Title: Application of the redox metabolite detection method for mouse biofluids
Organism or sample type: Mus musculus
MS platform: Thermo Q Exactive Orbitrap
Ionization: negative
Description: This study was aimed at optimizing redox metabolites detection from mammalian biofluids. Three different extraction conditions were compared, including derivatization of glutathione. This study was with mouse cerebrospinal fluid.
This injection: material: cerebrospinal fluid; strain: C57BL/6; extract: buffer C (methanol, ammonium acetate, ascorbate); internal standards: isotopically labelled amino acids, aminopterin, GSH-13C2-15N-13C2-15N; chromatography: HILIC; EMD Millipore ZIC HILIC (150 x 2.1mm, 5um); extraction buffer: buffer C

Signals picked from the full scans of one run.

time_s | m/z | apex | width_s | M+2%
1152 | 495.835 | 2.3e4 | 14 | -
1152 | 640.782 | 2.3e4 | 10 | -
1152 | 644.787 | 2.2e4 | 9 | -
1152 | 620.786 | 2.1e4 | 5 | -
1152 | 127.015 | 1.9e4 | 8 | -
1152 | 346.914 | 1.9e4 | 23 | -
1152 | 693.766 | 1.8e4 | 14 | -
1152 | 297.153 | 1.8e4 | 9 | -
1152 | 694.767 | 1.8e4 | 9 | -
1152 | 136.033 | 1.7e4 | 9 | -
1153 | 682.771 | 4.4e4 | 13 | -
1153 | 505.834 | 2.3e4 | 12 | -
1153 | 788.738 | 3.8e4 | 15 | -
1153 | 768.086 | 2.7e4 | 6 | -
1153 | 133.066 | 2.6e4 | 17 | -
1153 | 156.908 | 2.4e4 | 6 | -
1153 | 598.810 | 2.4e4 | 11 | -
1153 | 621.798 | 1.8e4 | 14 | -
1153 | 423.871 | 1.7e4 | 10 | -
1155 | 704.777 | 2.7e4 | 11 | -
1155 | 515.831 | 2.6e4 | 8 | -
1155 | 227.129 | 2.1e4 | 7 | -
1155 | 601.800 | 2.1e4 | 3 | -
1155 | 611.802 | 1.9e4 | 6 | -
1155 | 173.118 | 1.7e4 | 17 | -
1156 | 147.030 | 1.6e5 | 128 | -
1156 | 944.694 | 4.4e4 | 14 | -
1156 | 169.087 | 4.4e4 | 24 | -
1156 | 825.398 | 4.1e4 | 12 | -
1156 | 684.780 | 4.1e4 | 9 | -
1156 | 947.684 | 2.2e4 | 8 | -
1156 | 143.035 | 2.1e4 | 12 | -
1156 | 151.076 | 2.1e4 | 20 | -
1156 | 211.134 | 2.0e4 | 9 | -
1158 | 894.704 | 4.1e4 | 26 | -
1158 | 159.066 | 3.7e4 | 29 | -
1158 | 299.044 | 3.3e4 | 6 | -
1158 | 462.849 | 2.2e4 | 15 | -
1158 | 227.948 | 2.1e4 | 6 | -
1158 | 227.071 | 2.0e4 | 20 | -
